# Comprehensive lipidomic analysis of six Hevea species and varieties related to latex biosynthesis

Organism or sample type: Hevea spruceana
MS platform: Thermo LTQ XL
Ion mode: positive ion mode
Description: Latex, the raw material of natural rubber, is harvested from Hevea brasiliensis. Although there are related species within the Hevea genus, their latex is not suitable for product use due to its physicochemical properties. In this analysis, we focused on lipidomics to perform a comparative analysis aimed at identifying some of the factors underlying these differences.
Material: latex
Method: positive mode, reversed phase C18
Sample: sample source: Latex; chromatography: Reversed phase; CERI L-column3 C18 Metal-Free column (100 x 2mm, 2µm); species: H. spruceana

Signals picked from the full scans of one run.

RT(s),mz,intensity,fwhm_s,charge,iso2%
698,762.3,4.1e3,16,-,-
698,219.2,3.8e3,12,-,-
698,297.1,2.7e3,41,-,-
699,341.1,4.9e3,4,-,-
700,223.1,6.1e3,93,-,-
701,501.4,2.1e3,16,-,-
702,687.2,2.7e3,14,-,-
703,299.1,5.4e3,25,-,-
704,716.2,4.4e3,52,-,-
704,309.3,7.9e3,45,-,-
704,249.1,2.8e3,18,-,-
705,445.1,2.9e3,8,-,-
705,596.2,2.7e3,6,-,-
707,311.3,4.3e3,13,-,-
707,349.2,3.0e3,19,-,-
715,697.2,6.8e3,42,-,-
715,341.1,6.3e3,28,-,-
715,203.1,2.3e3,18,-,-
717,283.3,3.5e3,31,-,-
718,639.2,3.4e3,46,-,-
718,297.1,2.9e3,31,-,-
720,219.2,3.5e3,69,-,-
720,504.1,2.3e3,15,-,-
723,762.3,2.8e3,24,-,-
723,554.6,3.8e3,18,-,-
724,791.2,3.6e3,10,-,-
728,359.0,5.2e3,23,-,-
729,299.1,6.1e3,8,-,-
730,445.1,3.8e3,49,-,-
730,431.3,2.0e3,9,-,-
731,223.1,6.2e3,35,-,-
731,1011.0,4.9e3,3,-,-
731,331.2,3.8e3,54,-,-
731,737.2,2.5e3,19,-,-
731,1163.6,1.8e3,10,-,-
732,519.1,2.9e3,38,-,-
732,639.2,3.1e3,32,-,-
732,249.1,2.7e3,38,-,-
733,487.3,3.2e3,14,-,-
733,203.1,2.8e3,10,-,-
734,762.3,2.5e3,17,-,-
735,580.6,3.9e3,26,-,-
736,497.2,4.4e3,14,-,-
737,1006.8,3.2e3,10,-,-
737,368.4,2.1e3,3,-,-
739,341.1,6.1e3,21,-,-
739,357.1,1.9e3,10,-,-
743,485.4,4.1e3,24,-,-
745,1146.6,3.2e3,44,-,-
745,231.2,2.4e3,18,-,-
745,519.2,3.7e3,14,-,-
745,205.2,1.8e3,14,-,-
747,791.2,2.6e3,15,-,-
749,519.2,2.8e3,21,-,-
749,1163.7,2.3e3,9,-,-
751,341.1,7.2e3,18,-,-
751,281.1,4.9e3,7,-,-
751,203.1,2.1e3,14,-,-
751,1134.5,4.1e3,17,1,-
751,687.2,3.1e3,36,-,-
752,357.0,3.0e3,8,-,-
754,745.3,3.3e3,73,-,-
754,1006.8,2.6e3,13,-,-
755,371.1,8.9e3,34,-,-
755,1135.0,4.7e3,20,-,-
757,359.0,4.7e3,48,-,-
757,209.1,3.4e3,101,-,-
757,401.1,3.2e3,110,-,-
759,1129.9,5.7e3,105,-,-
761,281.1,4.0e3,84,-,-
762,341.1,7.3e3,14,-,-
762,429.1,6.6e3,32,-,-
762,415.0,6.4e3,171,-,-
763,457.3,5.3e3,8,-,-
763,698.2,5.3e3,80,-,-
763,297.1,4.3e3,27,-,-
763,349.2,2.3e3,21,-,-
765,519.2,2.6e3,14,-,-
769,584.5,6.4e3,10,-,-
769,331.2,3.0e3,17,-,-
769,406.3,2.5e3,5,-,-
770,221.1,4.7e3,74,-,-
771,1259.1,3.4e3,15,-,-
772,310.3,4.6e3,6,-,-
773,1259.6,6.2e3,36,1,-
773,219.2,2.9e3,10,-,-
775,534.6,4.0e3,37,-,-
775,356.1,3.7e3,18,-,-
778,687.2,3.5e3,21,-,-
782,582.6,3.5e3,26,-,-
782,519.2,2.3e3,26,-,-
786,515.3,7.2e3,12,-,-
786,751.6,5.6e3,13,-,-
790,866.2,2.9e3,14,-,-
793,716.5,5.0e3,16,-,-
793,560.6,3.0e3,21,-,-
793,299.1,5.6e3,64,-,-
793,219.2,3.0e3,13,-,-
794,693.5,5.7e3,16,1,-
794,281.1,4.5e3,166,-,-
794,762.3,3.0e3,39,-,-
795,865.2,3.9e3,22,-,-
795,744.4,3.6e3,11,1,-
795,688.4,2.8e3,31,-,-
796,219.1,3.1e3,28,-,-
796,1146.6,2.5e3,33,-,-
796,349.2,2.2e3,18,-,-
800,341.1,7.0e3,41,-,-
804,299.1,7.0e3,72,-,-
804,359.0,6.3e3,19,-,-
804,249.1,2.3e3,8,-,-
807,716.2,7.6e3,312,-,-
807,429.1,7.0e3,64,-,-
807,883.3,3.5e3,91,-,-
807,519.2,2.9e3,17,-,-
810,203.1,2.6e3,14,-,-
812,209.1,8.0e3,32,-,-
817,445.1,4.3e3,67,-,-
817,393.3,4.2e3,10,-,-
817,792.2,2.7e3,16,-,-
820,231.2,8.9e3,18,-,-
820,687.2,3.7e3,38,-,-
822,784.5,5.7e3,9,-,-
824,978.7,8.0e3,13,1,-
824,950.6,5.3e3,11,-,-
824,756.5,3.8e3,8,-,-
824,971.6,3.2e3,8,-,-
827,371.2,5.6e3,12,-,-
827,677.5,3.3e3,13,-,-
827,331.2,3.2e3,37,-,-
828,349.2,2.9e3,19,-,-
829,800.6,2.4e3,4,-,-
830,371.1,9.0e3,71,-,-
830,221.1,3.6e3,28,-,-
830,219.2,3.3e3,13,-,-
830,547.5,3.2e3,8,-,-
830,519.2,3.8e3,24,-,-
830,297.1,3.5e3,45,-,-
832,209.1,5.3e3,15,-,-
832,1129.9,5.1e3,61,-,-
833,223.1,6.6e3,34,-,-
833,227.2,2.2e3,6,-,-
833,483.4,2.1e3,7,-,-
833,1020.8,3.3e3,12,-,-
833,562.6,2.3e3,10,-,-
834,639.2,2.5e3,13,-,-
836,1260.6,2.3e3,14,-,-
837,341.1,5.9e3,7,-,-
840,467.2,2.4e3,11,-,-
840,1163.6,1.9e3,15,-,-
842,225.0,3.2e3,50,-,-
844,219.2,4.3e3,65,-,-
844,473.3,4.2e3,11,-,-
844,745.3,4.1e3,38,-,-
844,791.2,4.1e3,95,-,-
844,638.4,5.1e3,11,-,-
844,413.3,4.0e3,11,-,-
844,1202.8,2.6e3,5,-,-
844,767.3,2.3e3,14,-,-
845,231.2,3.5e3,16,-,-
845,209.1,3.2e3,14,-,-
845,1002.7,3.1e3,7,-,-
846,1004.8,3.1e3,14,-,-
846,1003.3,2.4e3,8,-,-
850,489.3,7.8e3,4,-,-
850,313.3,2.6e3,37,-,-
851,960.8,2.6e3,12,-,-
856,1129.9,5.1e3,26,-,-
856,737.2,4.2e3,144,-,-
858,338.3,8.7e3,18,-,-
858,429.1,6.1e3,39,-,-
858,341.1,6.0e3,13,-,-
858,504.1,1.9e3,25,-,-
865,532.3,3.5e3,47,-,-
865,467.4,3.2e3,22,-,-
865,331.2,2.6e3,33,-,-
871,597.4,3.8e3,32,-,-
878,299.1,5.7e3,114,-,-
880,612.5,5.3e3,10,-,-
882,341.1,6.6e3,18,-,-
882,223.1,6.4e3,113,-,-
882,1146.6,2.7e3,94,-,-
882,519.2,2.7e3,21,-,-
883,513.3,8.5e3,12,-,-
883,209.1,3.0e3,28,-,-
883,1003.3,3.0e3,14,-,-
883,203.1,2.9e3,42,-,-
886,554.4,5.0e3,10,-,-
886,231.1,3.0e3,17,-,-
890,297.1,4.1e3,63,-,-
890,313.3,3.2e3,54,-,-
890,519.2,2.9e3,94,-,-
894,677.4,6.9e3,15,-,-
894,445.1,4.7e3,83,-,-
894,615.4,4.2e3,18,-,-
898,371.1,8.4e3,61,-,-
901,441.3,4.1e3,22,-,-
901,653.4,3.2e3,10,-,-
901,421.3,1.9e3,27,-,-
904,429.1,6.5e3,303,1,-
904,315.3,3.1e3,23,-,-
906,504.1,2.0e3,11,-,-
908,231.2,4.0e3,71,-,-
909,1146.6,2.9e3,70,-,-
910,219.2,4.1e3,25,-,-
910,281.1,3.6e3,122,-,-
912,837.6,4.1e3,17,-,-
912,203.1,1.8e3,12,-,-
914,424.3,8.3e3,14,-,-
914,372.1,2.2e3,61,-,-
914,577.1,1.9e3,21,-,-
919,822.5,2.5e3,15,-,-
923,801.6,9.0e3,15,-,-
923,219.2,6.6e3,29,-,-
927,359.0,6.0e3,156,-,-
933,888.5,8.2e3,13,-,-
933,851.6,7.2e3,13,-,-
940,283.3,3.2e3,26,-,-
940,313.3,2.9e3,19,-,-
940,504.1,2.4e3,25,-,-
943,697.2,9.1e3,327,-,-
943,341.1,6.5e3,73,-,-
946,223.6,1.3e3,20,-,-
950,696.5,8.3e3,17,-,-
950,573.5,5.7e3,15,-,-
950,855.5,3.6e3,16,-,-
954,640.6,8.0e3,22,-,-
954,881.5,6.0e3,12,-,-
954,859.5,4.5e3,17,-,-
954,767.3,3.2e3,71,-,-
960,297.0,2.5e3,52,-,-
960,717.2,2.0e3,22,-,-
962,415.1,3.9e3,205,-,-
962,713.2,2.0e3,28,-,-
964,401.1,4.4e3,238,-,-
964,1248.8,2.8e3,14,-,-
966,1254.8,9.1e3,14,1,-
966,341.1,6.2e3,16,-,-
966,497.2,5.1e3,141,-,-
966,1232.8,2.5e3,7,-,-
972,221.1,3.6e3,62,-,-
972,896.6,3.6e3,10,-,-
972,639.2,2.8e3,21,-,-
974,886.5,7.7e3,17,1,-
974,573.3,4.6e3,11,-,-
974,427.2,3.5e3,13,-,-
975,815.5,8.9e3,26,-,-
975,841.5,7.2e3,16,1,-
975,596.2,3.0e3,20,-,-
977,707.4,8.8e3,13,1,-
977,858.5,6.4e3,13,-,-
977,687.2,4.5e3,56,-,-
977,439.3,2.9e3,16,-,-
977,349.2,2.7e3,8,-,-
982,698.2,4.6e3,85,-,-
984,752.5,7.8e3,17,1,-
984,1182.8,6.7e3,13,-,-
984,209.1,3.9e3,84,-,-
987,816.5,4.6e3,20,-,-
987,547.4,3.3e3,15,-,-
987,203.1,2.6e3,28,-,-
987,225.0,2.2e3,22,-,-
992,297.1,3.0e3,86,-,-
992,416.1,1.9e3,34,-,-
996,782.6,9.4e3,12,1,-
996,531.4,5.3e3,15,-,-
996,617.5,3.7e3,17,-,-
1000,965.6,6.3e3,25,-,-
1004,516.4,5.8e3,25,-,-
1004,249.0,2.5e3,51,-,-
1008,1236.8,8.5e3,13,-,-
1008,883.5,7.8e3,25,-,-
1008,337.3,2.8e3,21,-,-
1012,741.4,5.8e3,21,-,-
1012,341.1,5.4e3,25,-,-
1012,331.2,3.4e3,110,-,-
1017,662.5,6.3e3,21,1,-
1017,1258.6,6.0e3,255,-,-
1017,742.5,5.3e3,17,-,-
1021,547.4,6.1e3,25,-,-
1021,299.1,5.4e3,119,-,-
1021,225.0,2.6e3,106,-,-
1021,430.1,2.2e3,45,-,-
1025,569.3,7.4e3,25,-,-
1025,1226.8,6.5e3,25,-,-
1025,372.1,2.5e3,16,-,-
1029,812.6,8.4e3,22,-,-
1029,503.1,5.6e3,163,-,-
1029,231.2,2.2e3,47,-,-
1029,813.2,2.1e3,47,-,-
1033,817.5,7.0e3,35,1,-
1037,259.1,3.1e3,16,-,-
1041,349.2,4.2e3,60,-,-
1045,519.2,4.3e3,43,-,-
1045,679.4,2.6e3,22,-,-
1047,359.0,5.6e3,132,-,-
1047,767.3,3.0e3,63,-,-
1047,1163.6,2.0e3,35,-,-
1051,1011.5,4.9e3,223,-,-
1051,337.3,4.0e3,29,-,-
1051,339.3,3.2e3,30,-,-
1055,695.5,5.6e3,16,-,-
1060,341.1,7.1e3,55,-,-
1060,209.1,4.5e3,177,-,-
1064,743.5,8.0e3,41,1,-
1064,281.1,4.1e3,121,-,-
1064,787.6,3.9e3,24,-,-
1064,1260.6,3.1e3,61,-,-
1068,699.5,5.7e3,24,-,-
1068,487.3,2.5e3,51,-,-
1076,907.5,6.7e3,24,-,-
1080,503.1,5.2e3,176,-,-
1080,717.5,4.1e3,22,-,-
1080,445.1,3.8e3,37,-,-
1080,485.4,2.9e3,28,-,-
1088,1106.7,3.6e3,321,-,-
1092,779.6,8.8e3,22,1,-
1092,884.3,4.6e3,187,-,-
1092,791.4,1.9e3,39,-,-
1096,696.6,6.0e3,22,-,-
1096,596.2,2.2e3,35,-,-
1098,708.6,2.9e3,14,-,-
1102,1003.3,5.9e3,63,-,-
1102,532.4,2.8e3,31,-,-
1106,1000.6,9.2e3,16,1,-
1106,814.6,8.8e3,27,1,-
1106,1028.6,7.5e3,22,-,-
1106,849.5,7.4e3,16,-,-
1106,819.6,7.0e3,43,1,-
1106,299.0,4.7e3,20,-,-
1106,778.6,4.3e3,16,-,-
1106,808.2,4.0e3,77,-,-
1106,339.3,3.9e3,22,-,-
1110,738.6,3.8e3,16,-,-
1114,661.4,8.9e3,16,-,-
1114,577.5,5.5e3,37,-,-
1114,1259.6,5.3e3,153,-,-
1114,745.3,4.3e3,197,-,-
1119,883.3,8.5e3,118,-,-
1119,445.1,4.8e3,73,-,-
1123,337.3,6.4e3,24,-,-
1123,621.5,5.9e3,28,-,-
1123,719.5,5.3e3,29,-,-
1123,1004.3,4.9e3,83,-,-
1127,341.1,5.4e3,59,-,-
1127,790.4,4.9e3,33,-,-
1135,745.5,6.4e3,36,1,-
1135,739.5,3.5e3,24,-,-
1139,746.6,5.4e3,20,-,-
1143,590.5,7.1e3,16,-,-
1143,1079.3,3.3e3,43,-,-
1143,737.2,2.8e3,35,-,-
1147,341.1,6.8e3,20,-,-
1147,219.2,4.9e3,153,-,-
1151,221.1,4.4e3,128,-,-
1151,569.3,4.0e3,16,-,-
1151,790.4,3.9e3,20,-,-
1151,813.2,3.7e3,86,-,-
1151,610.2,3.5e3,22,-,-
1155,415.1,4.2e3,82,-,-
1155,744.6,3.4e3,22,-,-
1155,498.3,2.6e3,34,-,-
1159,1010.5,7.6e3,276,-,-
1159,762.3,4.9e3,106,-,-
1165,383.3,5.3e3,14,-,-
1169,401.1,4.5e3,47,-,-
1169,487.3,2.7e3,47,-,-
1188,223.1,7.2e3,245,-,-
1199,371.1,8.7e3,139,-,-
1199,219.2,4.4e3,69,-,-
1203,519.2,4.8e3,41,-,-
1207,401.1,4.3e3,49,-,-
1216,341.1,7.7e3,45,-,-
1219,798.6,9.3e3,16,-,-
1219,1146.6,3.5e3,172,-,-
1228,698.6,2.8e3,28,-,-
1228,733.6,2.5e3,49,-,-
1228,283.2,2.3e3,33,-,-
1232,717.6,5.4e3,16,-,-
1232,263.2,4.3e3,16,-,-
1232,537.5,3.7e3,33,-,-
1236,1142.6,5.3e3,16,-,-
1236,1012.6,5.2e3,29,-,-
1236,790.4,4.8e3,37,-,-
1236,249.1,2.5e3,25,-,-
1244,665.5,9.2e3,29,-,-
1244,598.6,7.4e3,16,-,-
1244,541.5,7.2e3,16,-,-
1244,742.6,7.0e3,16,-,-
1244,519.2,5.4e3,33,-,-
1244,619.5,3.4e3,20,-,-
1244,532.4,3.3e3,45,-,-
1248,712.6,9.2e3,29,-,-
1248,719.5,5.8e3,21,-,-
1248,714.6,5.4e3,33,-,-
1248,790.4,4.7e3,25,-,-
1248,315.2,2.9e3,57,-,-
1252,1222.4,4.9e3,25,-,-
1252,1220.4,2.7e3,25,-,-
1256,794.6,4.0e3,16,-,-
